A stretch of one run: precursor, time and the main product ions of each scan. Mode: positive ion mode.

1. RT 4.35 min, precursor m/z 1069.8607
[200.1396, 44],[226.1199, 100],[323.1731, 85],[436.2564, 85],[587.3340, 59],[606.3325, 62],[660.3468, 86],[663.3845, 63],[997.2341, 60],[997.5627, 59]

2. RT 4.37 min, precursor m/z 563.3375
[120.0810, 22],[183.1499, 48],[211.1447, 30],[226.1191, 64],[233.1661, 25],[300.1917, 35],[340.1623, 100],[425.2508, 22],[453.2456, 55],[454.2491, 16]

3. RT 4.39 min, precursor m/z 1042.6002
[226.1175, 44],[325.1878, 85],[354.1809, 100],[396.2258, 74],[468.2212, 77],[581.3029, 31],[622.3862, 40],[957.0505, 34],[958.0427, 38],[1042.5924, 70]

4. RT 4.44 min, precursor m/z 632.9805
[136.0759, 60],[181.0965, 52],[183.1502, 44],[208.1072, 100],[209.0921, 61],[233.1297, 52],[336.1610, 82],[337.1534, 86],[626.6369, 45],[626.9734, 38]

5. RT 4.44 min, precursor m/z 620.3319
[136.0759, 91],[183.1481, 44],[233.1281, 80],[239.1028, 39],[245.1278, 47],[336.1575, 80],[337.1517, 80],[477.9904, 41],[540.0043, 100],[558.0142, 36]

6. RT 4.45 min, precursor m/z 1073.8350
[197.1287, 89],[205.1188, 78],[226.1189, 100],[280.1656, 90],[298.1761, 95],[426.2337, 95],[572.3292, 95],[572.8277, 68],[729.3979, 85],[862.4755, 93]

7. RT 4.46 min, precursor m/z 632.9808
[136.0748, 59],[181.0963, 72],[208.1086, 100],[211.1464, 42],[233.1257, 65],[336.1598, 91],[337.1489, 94],[529.2386, 39],[539.2625, 46],[627.3085, 46]

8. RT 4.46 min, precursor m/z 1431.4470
[1359.0841, 100],[1359.4182, 81],[1359.7485, 56],[1360.0811, 47],[1419.0992, 32],[1419.4387, 40],[1419.7672, 33],[1427.8308, 40],[1428.1160, 40],[1428.4730, 37]

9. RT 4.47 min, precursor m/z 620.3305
[136.0768, 20],[336.1588, 23],[337.1514, 17],[393.9692, 15],[413.9743, 14],[455.9899, 13],[475.9951, 19],[477.9889, 44],[540.0066, 100],[558.0160, 27]

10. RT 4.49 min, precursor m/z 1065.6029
[183.1487, 34],[226.1192, 100],[323.1700, 41],[408.2599, 27],[436.2525, 58],[511.2873, 34],[624.3727, 47],[646.3557, 33],[660.3491, 33],[997.2325, 32]

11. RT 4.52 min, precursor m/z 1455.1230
[221.1289, 18],[249.1236, 32],[251.1389, 90],[279.1328, 100],[280.1360, 16],[325.1873, 34],[396.2209, 24],[1382.7413, 18],[1383.0908, 28],[1383.4381, 21]

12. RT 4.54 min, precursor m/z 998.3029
[136.0751, 60],[169.1311, 70],[183.1487, 63],[197.1293, 100],[205.1175, 47],[226.1184, 60],[325.1883, 61],[603.3430, 43],[729.3997, 52],[998.2958, 77]

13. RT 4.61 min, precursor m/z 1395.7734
[235.1437, 100],[263.1401, 82],[264.1397, 16],[325.1859, 23],[459.2592, 14],[658.3550, 17],[1377.4270, 36],[1377.7755, 33],[1378.1019, 31],[1378.4423, 24]

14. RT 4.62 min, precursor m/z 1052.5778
[136.0777, 28],[183.1490, 35],[235.1429, 100],[263.1415, 53],[268.1651, 25],[315.2009, 27],[325.1865, 28],[566.3272, 32],[620.3280, 25],[713.4014, 30]

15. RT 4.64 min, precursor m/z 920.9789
[233.1284, 25],[239.1030, 22],[261.1237, 22],[336.1554, 100],[337.1540, 49],[519.2919, 25],[547.2857, 45],[660.3699, 34],[661.3764, 16],[683.3719, 17]

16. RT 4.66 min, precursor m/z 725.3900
[183.1497, 64],[211.1441, 49],[226.1177, 39],[300.1924, 100],[301.1935, 22],[340.1628, 67],[341.1684, 16],[425.2468, 17],[453.2453, 43],[566.3279, 24]

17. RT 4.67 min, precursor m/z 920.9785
[183.1494, 16],[233.1277, 27],[239.1029, 15],[261.1240, 20],[336.1543, 100],[337.1551, 39],[473.2403, 14],[519.2923, 26],[547.2863, 40],[660.3710, 27]

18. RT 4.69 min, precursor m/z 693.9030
[110.0722, 44],[183.1490, 97],[201.1233, 92],[211.1439, 94],[229.1200, 45],[251.1526, 21],[342.2388, 100],[358.1589, 27],[472.2032, 31],[571.8098, 40]

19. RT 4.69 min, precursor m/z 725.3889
[183.1474, 37],[211.1451, 88],[226.1209, 63],[226.1545, 26],[300.1937, 98],[301.1923, 26],[340.1646, 100],[425.2495, 24],[453.2435, 57],[566.3315, 25]

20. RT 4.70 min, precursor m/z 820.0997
[136.0771, 46],[183.1481, 45],[211.1436, 44],[226.1189, 100],[233.1293, 39],[261.1215, 46],[318.1446, 74],[341.1444, 38],[358.1716, 68],[437.2168, 57]

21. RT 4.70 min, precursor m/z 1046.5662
[169.0980, 35],[183.1479, 38],[211.1443, 64],[226.1169, 100],[268.1674, 39],[282.1783, 42],[367.2357, 72],[410.2419, 59],[453.2486, 42],[480.3219, 34]

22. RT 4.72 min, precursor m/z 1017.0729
[169.1332, 100],[183.1494, 60],[197.1276, 87],[211.1433, 46],[226.1188, 57],[252.1101, 36],[300.1921, 70],[325.1863, 63],[396.2244, 38],[862.4784, 49]

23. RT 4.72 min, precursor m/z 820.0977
[169.1319, 30],[183.1521, 37],[211.1432, 38],[217.1320, 23],[226.1210, 100],[233.1300, 22],[340.1832, 23],[358.1732, 27],[473.2377, 21],[592.3370, 24]

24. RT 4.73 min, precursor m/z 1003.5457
[183.1507, 48],[211.1466, 32],[226.1181, 100],[261.1206, 33],[268.1674, 32],[367.2400, 31],[410.2357, 36],[483.2256, 81],[737.3896, 34],[776.4589, 36]

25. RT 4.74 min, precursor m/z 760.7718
[101.0720, 24],[110.0718, 42],[183.1494, 91],[211.1451, 75],[226.1192, 41],[245.1859, 27],[341.1468, 100],[342.2378, 97],[343.2402, 22],[454.2305, 55]

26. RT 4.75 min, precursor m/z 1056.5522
[183.1505, 49],[211.1449, 98],[226.1192, 100],[268.1333, 48],[286.1395, 46],[326.2091, 61],[381.2126, 81],[399.2211, 37],[507.2430, 53],[1056.5546, 40]

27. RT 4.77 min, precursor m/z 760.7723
[101.0716, 29],[110.0715, 56],[183.1499, 78],[211.1445, 66],[226.1190, 36],[226.1536, 24],[245.1862, 22],[341.1466, 100],[342.2383, 81],[454.2309, 41]

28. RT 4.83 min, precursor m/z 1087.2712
[183.1496, 25],[226.1190, 83],[227.1223, 22],[309.1576, 30],[327.1651, 48],[436.2571, 60],[437.2573, 15],[511.2850, 17],[529.2962, 100],[530.3011, 33]

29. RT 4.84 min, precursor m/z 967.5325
[169.1331, 28],[183.1503, 24],[211.1432, 40],[226.1203, 100],[227.1191, 25],[268.1687, 26],[337.1474, 36],[341.1511, 25],[345.1756, 79],[436.2548, 33]

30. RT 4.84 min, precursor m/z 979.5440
[183.1504, 66],[211.1449, 80],[226.1187, 31],[263.1419, 20],[340.1858, 13],[360.1924, 100],[361.2011, 22],[622.3297, 16],[936.4756, 25],[979.5393, 23]

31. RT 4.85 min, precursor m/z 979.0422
[115.0873, 18],[136.0770, 21],[183.1495, 44],[211.1467, 55],[226.1165, 93],[227.1170, 18],[360.1945, 100],[361.1917, 30],[436.2570, 18],[936.4780, 18]

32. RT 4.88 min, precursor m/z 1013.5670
[183.1499, 26],[211.1436, 28],[226.1186, 92],[309.1570, 22],[327.1668, 34],[341.1466, 20],[436.2545, 51],[529.2965, 100],[530.3010, 27],[964.5421, 26]

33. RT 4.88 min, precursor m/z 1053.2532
[183.1485, 23],[211.1447, 24],[226.1198, 78],[309.1525, 20],[327.1660, 43],[436.2561, 49],[529.2972, 100],[530.3010, 37],[964.5439, 22],[1045.5566, 21]

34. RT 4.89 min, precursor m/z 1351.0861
[226.1183, 31],[327.1653, 16],[436.2546, 18],[440.2518, 12],[529.2962, 100],[530.3004, 28],[739.4362, 15],[964.5445, 22],[965.5469, 14],[1351.0840, 29]

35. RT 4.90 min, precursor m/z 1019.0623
[183.1494, 55],[211.1453, 42],[226.1184, 100],[341.1474, 51],[436.2525, 48],[454.2288, 45],[529.2955, 95],[551.2830, 31],[598.3022, 31],[986.5306, 42]

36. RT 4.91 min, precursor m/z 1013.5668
[183.1491, 32],[211.1435, 30],[226.1190, 100],[327.1672, 39],[341.1441, 27],[436.2547, 50],[529.2967, 93],[530.3004, 31],[598.3023, 19],[964.5440, 22]

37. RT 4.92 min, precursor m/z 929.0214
[183.1493, 44],[211.1451, 63],[226.1179, 31],[263.1420, 22],[341.1435, 20],[360.1957, 100],[361.1975, 21],[452.2858, 17],[722.3505, 20],[835.4271, 22]

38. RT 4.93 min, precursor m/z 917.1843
[101.0711, 12],[183.1492, 53],[211.1445, 63],[226.1185, 19],[263.1425, 20],[341.1460, 29],[360.1955, 100],[361.1987, 20],[452.2886, 12],[454.2303, 18]

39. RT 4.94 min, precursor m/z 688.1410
[101.0717, 21],[110.0722, 26],[183.1491, 100],[197.1273, 19],[211.1434, 42],[226.1174, 20],[263.1428, 27],[341.1468, 53],[360.1999, 49],[454.2292, 30]

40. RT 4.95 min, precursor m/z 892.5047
[115.0863, 22],[183.1496, 36],[211.1455, 33],[226.1181, 100],[323.1727, 23],[327.1644, 25],[354.1833, 20],[624.3737, 27],[660.3485, 80],[661.3487, 19]

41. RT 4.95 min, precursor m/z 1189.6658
[183.1479, 40],[226.1197, 100],[436.2520, 34],[598.2999, 31],[624.3660, 34],[660.3438, 30],[697.3708, 32],[997.2283, 42],[997.5710, 38],[1059.6063, 35]

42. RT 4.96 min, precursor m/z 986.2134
[226.1195, 100],[229.1548, 52],[245.1288, 28],[268.1297, 94],[286.1392, 71],[353.2192, 26],[371.2339, 26],[381.2143, 45],[399.2241, 37],[507.2261, 24]

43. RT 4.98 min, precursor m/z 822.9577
[183.1505, 83],[198.1234, 47],[211.1466, 49],[217.1350, 48],[226.1182, 100],[245.1284, 53],[268.1264, 68],[268.1664, 50],[286.1407, 47],[340.1585, 47]

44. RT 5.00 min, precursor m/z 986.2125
[169.1351, 28],[183.1488, 57],[211.1448, 33],[226.1183, 100],[286.1404, 39],[323.1739, 27],[371.2318, 22],[436.2545, 38],[453.2459, 21],[511.2904, 19]

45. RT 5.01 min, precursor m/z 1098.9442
[185.0927, 25],[211.1444, 27],[226.1184, 63],[268.1295, 100],[286.1391, 92],[371.2301, 36],[381.2137, 71],[399.2222, 63],[507.2213, 30],[1098.9366, 32]

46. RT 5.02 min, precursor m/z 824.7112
[183.1511, 33],[198.1233, 25],[211.1451, 42],[226.1180, 100],[268.1289, 48],[286.1407, 40],[371.2283, 32],[381.2150, 27],[507.2248, 34],[660.3460, 26]

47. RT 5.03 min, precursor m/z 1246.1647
[226.1200, 84],[268.1307, 18],[286.1418, 15],[323.1725, 15],[345.1763, 100],[346.1829, 19],[381.2122, 18],[436.2544, 49],[555.3129, 17],[780.4191, 23]

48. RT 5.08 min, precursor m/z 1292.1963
[226.1188, 63],[268.1300, 14],[286.1392, 15],[327.1660, 17],[381.2116, 15],[436.2552, 29],[529.2982, 100],[530.3006, 23],[964.5433, 30],[965.5490, 16]

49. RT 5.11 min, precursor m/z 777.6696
[120.0821, 31],[157.0979, 34],[185.0930, 41],[217.1345, 70],[226.1180, 71],[245.1281, 60],[268.1290, 100],[286.1403, 78],[381.2117, 31],[507.2260, 44]

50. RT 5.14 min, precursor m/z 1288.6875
[211.1444, 38],[268.1286, 32],[286.1399, 33],[360.1953, 100],[361.1971, 22],[381.2143, 28],[477.2348, 23],[507.2412, 25],[1282.6835, 22],[1288.6855, 34]

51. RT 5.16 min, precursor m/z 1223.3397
[211.1450, 35],[268.1298, 70],[278.1164, 40],[286.1405, 58],[381.2129, 62],[399.2238, 38],[488.2531, 100],[489.2566, 29],[737.3954, 32],[1223.3441, 33]

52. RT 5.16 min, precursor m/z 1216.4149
[226.1185, 79],[268.1299, 61],[286.1414, 61],[327.1662, 29],[371.2272, 25],[381.2141, 53],[399.2242, 42],[436.2566, 33],[529.2969, 100],[530.3021, 36]

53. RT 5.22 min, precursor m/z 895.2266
[183.1497, 26],[185.0922, 38],[211.1461, 25],[217.1343, 42],[226.1192, 41],[245.1280, 35],[268.1294, 100],[286.1401, 74],[381.2133, 57],[507.2215, 46]

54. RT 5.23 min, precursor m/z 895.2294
[183.1484, 31],[217.1335, 51],[226.1184, 54],[245.1281, 33],[268.1288, 100],[286.1393, 99],[371.2282, 28],[381.2135, 41],[399.2232, 30],[507.2237, 58]

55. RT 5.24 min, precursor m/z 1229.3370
[183.1503, 38],[211.1451, 40],[226.1187, 55],[268.1281, 24],[286.1380, 24],[360.1945, 100],[378.1673, 34],[491.2509, 47],[1210.9823, 26],[1211.3295, 24]

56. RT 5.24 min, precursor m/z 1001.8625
[183.1496, 51],[198.1223, 25],[211.1428, 55],[226.1185, 100],[268.1280, 53],[286.1385, 43],[323.1726, 24],[381.2140, 32],[399.2242, 23],[436.2531, 32]

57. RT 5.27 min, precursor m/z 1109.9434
[183.1503, 58],[211.1411, 46],[226.1187, 100],[268.1296, 85],[286.1396, 92],[371.2295, 51],[381.2140, 71],[399.2226, 45],[436.2541, 48],[598.2987, 43]

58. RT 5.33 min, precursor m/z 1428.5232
[226.1176, 39],[268.1320, 37],[286.1412, 46],[371.2310, 25],[381.2137, 39],[399.2246, 38],[415.2335, 43],[737.3990, 100],[738.4000, 65],[1428.5270, 39]

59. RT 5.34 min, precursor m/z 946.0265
[183.1506, 85],[211.1435, 66],[226.1191, 100],[268.1299, 83],[286.1416, 59],[323.1701, 61],[399.2223, 65],[415.2363, 54],[436.2564, 43],[737.3920, 79]

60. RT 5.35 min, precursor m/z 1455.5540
[183.1468, 9],[226.1172, 19],[323.1735, 17],[415.2347, 27],[416.2428, 12],[533.3328, 10],[624.3673, 13],[737.3979, 100],[738.3994, 55],[739.4124, 15]

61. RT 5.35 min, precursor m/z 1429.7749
[226.1176, 53],[268.1274, 93],[286.1391, 73],[381.2127, 62],[399.2245, 77],[415.2306, 36],[507.2241, 40],[737.3961, 100],[1428.0353, 44],[1428.2709, 40]

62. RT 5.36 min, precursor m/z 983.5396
[183.1495, 45],[211.1453, 44],[226.1178, 22],[300.1913, 100],[337.1512, 52],[340.1621, 21],[453.2458, 21],[519.2932, 32],[547.2861, 57],[660.3690, 59]

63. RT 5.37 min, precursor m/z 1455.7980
[183.1500, 11],[211.1420, 20],[226.1162, 18],[323.1702, 21],[415.2354, 24],[440.2493, 11],[737.3965, 100],[738.3983, 69],[851.4801, 13],[1336.0513, 10]

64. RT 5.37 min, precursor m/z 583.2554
[210.1147, 5],[253.1346, 8],[297.1240, 100],[298.1302, 17],[299.1347, 7],[382.9435, 5],[448.1838, 4],[450.1989, 5],[510.2254, 5],[583.2499, 60]

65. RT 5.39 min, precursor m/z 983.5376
[183.1488, 44],[211.1452, 41],[300.1914, 100],[337.1523, 61],[340.1621, 29],[453.2479, 26],[519.2930, 43],[547.2874, 67],[566.3291, 24],[660.3730, 48]

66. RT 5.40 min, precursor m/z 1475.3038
[183.1497, 25],[300.1925, 41],[519.2939, 28],[547.2911, 69],[548.2921, 32],[632.3822, 24],[660.3712, 100],[661.3734, 41],[823.4348, 44],[865.5105, 28]

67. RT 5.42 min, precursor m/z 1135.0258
[211.1446, 50],[226.1191, 60],[268.1278, 39],[286.1376, 39],[323.1699, 34],[381.2124, 34],[399.2237, 47],[436.2543, 37],[737.4009, 100],[738.3991, 55]

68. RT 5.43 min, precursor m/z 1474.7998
[300.1938, 63],[337.1577, 26],[519.2903, 54],[547.2856, 93],[632.3735, 31],[660.3707, 100],[661.3726, 48],[823.4307, 73],[824.4269, 32],[865.5105, 26]

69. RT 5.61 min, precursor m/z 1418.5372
[226.1190, 23],[268.1269, 32],[323.1699, 32],[399.2246, 20],[415.2341, 42],[436.2537, 16],[511.2881, 21],[533.3077, 17],[737.4003, 100],[738.3947, 44]

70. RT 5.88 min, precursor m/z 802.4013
[152.0767, 4],[220.0401, 31],[221.0411, 5],[250.0471, 11],[337.2736, 100],[338.2754, 27],[339.2779, 11],[556.3038, 9],[586.3209, 4],[604.3321, 5]

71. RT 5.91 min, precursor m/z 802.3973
[86.0988, 6],[184.0732, 12],[212.0383, 7],[220.0359, 29],[308.1936, 6],[337.2731, 100],[338.2791, 25],[430.1344, 7],[437.1914, 11],[556.3174, 9]

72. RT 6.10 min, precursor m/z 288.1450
[95.0660, 6],[165.0120, 8],[174.1271, 8],[211.0988, 18],[218.9063, 7],[229.1125, 27],[230.1269, 12],[247.1222, 61],[265.1315, 100],[283.1468, 9]

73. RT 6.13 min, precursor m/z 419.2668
[185.0301, 4],[211.0993, 19],[229.1090, 12],[247.1216, 58],[248.1240, 5],[265.1319, 100],[266.1349, 17],[267.1390, 4],[283.1436, 11],[383.2438, 3]

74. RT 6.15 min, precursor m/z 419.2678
[211.1033, 24],[219.0193, 7],[229.1137, 16],[247.1224, 76],[265.1325, 100],[268.1357, 7],[283.1446, 20],[304.9061, 8],[316.9353, 7],[417.2506, 8]

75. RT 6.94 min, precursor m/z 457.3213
[239.1294, 12],[257.1421, 33],[258.1448, 5],[275.1526, 100],[276.1566, 13],[277.1536, 3],[277.1856, 7],[293.1632, 48],[294.1686, 7],[311.1730, 5]

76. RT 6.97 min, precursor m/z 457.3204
[239.1331, 15],[257.1429, 29],[258.1451, 3],[275.1539, 100],[276.1574, 16],[277.1852, 5],[293.1626, 63],[294.1667, 7],[311.1761, 6],[353.2015, 3]

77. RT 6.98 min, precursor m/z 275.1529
[100.9904, 3],[151.0901, 2],[161.0170, 2],[165.0097, 4],[215.1108, 2],[239.1353, 19],[240.1360, 7],[257.1421, 31],[258.1400, 4],[275.1528, 100]

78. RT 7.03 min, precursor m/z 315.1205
[105.0331, 28],[119.0854, 10],[149.0579, 35],[151.0185, 9],[240.1412, 16],[257.1424, 37],[275.1541, 100],[276.1543, 35],[291.1232, 12],[293.1637, 62]

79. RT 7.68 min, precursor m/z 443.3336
[108.0880, 10],[162.9530, 7],[189.0441, 7],[197.0439, 6],[245.0275, 6],[271.8613, 7],[315.1926, 6],[335.1960, 13],[426.3157, 6],[443.3359, 100]

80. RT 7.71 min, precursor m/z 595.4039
[301.1988, 2],[317.1790, 73],[317.3138, 3],[318.1797, 16],[319.1909, 5],[335.1896, 100],[336.1921, 20],[337.1986, 4],[339.1818, 3],[358.2092, 3]

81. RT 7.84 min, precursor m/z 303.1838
[93.0694, 9],[113.0613, 7],[119.9880, 7],[135.9667, 8],[231.0927, 8],[259.1142, 7],[267.1630, 10],[268.1624, 6],[286.3190, 6],[303.1844, 100]

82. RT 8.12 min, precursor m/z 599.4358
[99.0840, 2],[181.0063, 2],[303.2119, 2],[319.1944, 38],[321.2253, 5],[337.0801, 2],[337.2057, 100],[338.2082, 16],[355.2150, 33],[356.2179, 3]

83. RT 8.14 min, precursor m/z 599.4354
[184.0737, 8],[319.1950, 28],[320.1977, 6],[321.2514, 6],[337.2074, 100],[338.2088, 22],[355.2186, 20],[356.2163, 7],[413.3140, 5],[418.2365, 5]

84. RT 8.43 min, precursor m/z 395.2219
[170.9969, 34],[173.0100, 54],[174.9908, 100],[177.0043, 37],[181.0530, 39],[184.0765, 28],[185.0093, 35],[189.0075, 83],[191.0204, 23],[199.0253, 23]

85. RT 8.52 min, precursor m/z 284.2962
[134.0984, 9],[186.0608, 8],[215.1255, 11],[215.8918, 14],[228.8954, 9],[230.8712, 8],[248.9078, 8],[258.8891, 8],[282.2206, 9],[284.2971, 100]

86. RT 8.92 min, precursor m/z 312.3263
[137.9983, 6],[161.1313, 8],[202.8613, 7],[203.8696, 6],[211.0943, 7],[237.8797, 12],[270.1466, 6],[273.8826, 7],[310.3076, 12],[312.3279, 100]

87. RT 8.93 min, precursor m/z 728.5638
[95.0858, 5],[184.0748, 100],[307.2992, 5],[337.2769, 24],[338.2899, 5],[339.2930, 14],[365.1080, 5],[365.3057, 4],[367.3205, 6],[392.2953, 5]

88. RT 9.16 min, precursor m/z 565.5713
[104.9983, 5],[197.0378, 6],[281.2962, 9],[282.2817, 100],[283.2854, 19],[299.3034, 8],[309.3274, 36],[310.3105, 96],[311.3127, 25],[327.3393, 21]

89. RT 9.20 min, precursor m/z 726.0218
[95.0834, 24],[175.1337, 27],[184.0744, 100],[233.1750, 37],[337.2793, 34],[338.2801, 22],[339.2884, 34],[364.2909, 24],[679.4665, 27],[723.6089, 19]

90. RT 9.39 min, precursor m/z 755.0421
[117.0946, 6],[175.1329, 6],[184.0755, 100],[261.2535, 6],[363.2926, 17],[389.2513, 8],[389.3122, 6],[505.3711, 6],[621.4193, 9],[679.4678, 8]

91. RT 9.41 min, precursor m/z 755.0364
[175.1327, 8],[184.0735, 100],[330.2838, 7],[365.3056, 8],[389.2534, 19],[429.2865, 14],[447.2905, 18],[563.3679, 7],[621.4172, 8],[737.5048, 8]

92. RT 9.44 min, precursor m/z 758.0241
[184.0749, 100],[185.0785, 6],[367.3226, 4],[756.5116, 2],[758.0189, 14]

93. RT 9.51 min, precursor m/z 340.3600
[100.1130, 5],[121.0424, 5],[125.0969, 4],[163.0718, 3],[175.0098, 4],[201.1668, 3],[270.1091, 3],[285.2957, 4],[338.3427, 11],[340.3615, 100]

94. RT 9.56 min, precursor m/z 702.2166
[184.0762, 23],[223.0650, 57],[285.0106, 31],[299.0622, 70],[355.0712, 100],[356.0726, 34],[357.0670, 23],[359.0302, 67],[373.0934, 23],[429.0912, 30]

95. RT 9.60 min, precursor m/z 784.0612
[146.9835, 3],[184.0742, 100],[185.0758, 4],[447.2934, 5],[505.3383, 3],[563.3657, 4],[601.5103, 3],[603.5408, 7],[621.4224, 3],[738.5082, 4]

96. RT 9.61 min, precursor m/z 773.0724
[115.0762, 10],[175.1295, 16],[184.0736, 100],[233.1782, 11],[563.3846, 15],[621.4161, 10],[631.5643, 12],[633.5847, 13],[679.4745, 9],[737.4960, 9]

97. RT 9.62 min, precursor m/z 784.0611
[184.0744, 100],[185.0795, 4],[313.2032, 3],[389.2521, 4],[447.2923, 5],[505.3371, 6],[563.3823, 3],[603.5333, 5],[621.4221, 3],[737.5062, 3]

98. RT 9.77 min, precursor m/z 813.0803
[117.0907, 10],[175.1331, 9],[184.0742, 100],[185.0809, 7],[233.1753, 10],[389.2523, 7],[447.2905, 9],[505.3397, 10],[563.3818, 7],[679.4618, 7]

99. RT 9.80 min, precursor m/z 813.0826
[117.0904, 18],[175.1292, 11],[184.0740, 100],[233.1766, 12],[507.3379, 9],[563.3671, 12],[564.3755, 9],[621.4245, 13],[679.4581, 12],[737.5087, 14]

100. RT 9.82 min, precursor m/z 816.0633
[184.0739, 100],[185.0813, 11],[331.2132, 8],[389.2512, 10],[505.3319, 10],[564.3807, 10],[621.4176, 16],[679.4647, 13],[737.5045, 8],[816.0570, 39]

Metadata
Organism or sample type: Homo sapiens
Mass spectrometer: maXis
Sample: method: positive ESI, C18 RP-UPLC, maXis Impact, 10 uL injection; clinical group: healthy; material: breast milk; extract: methanol-water (4:1)
MassIVE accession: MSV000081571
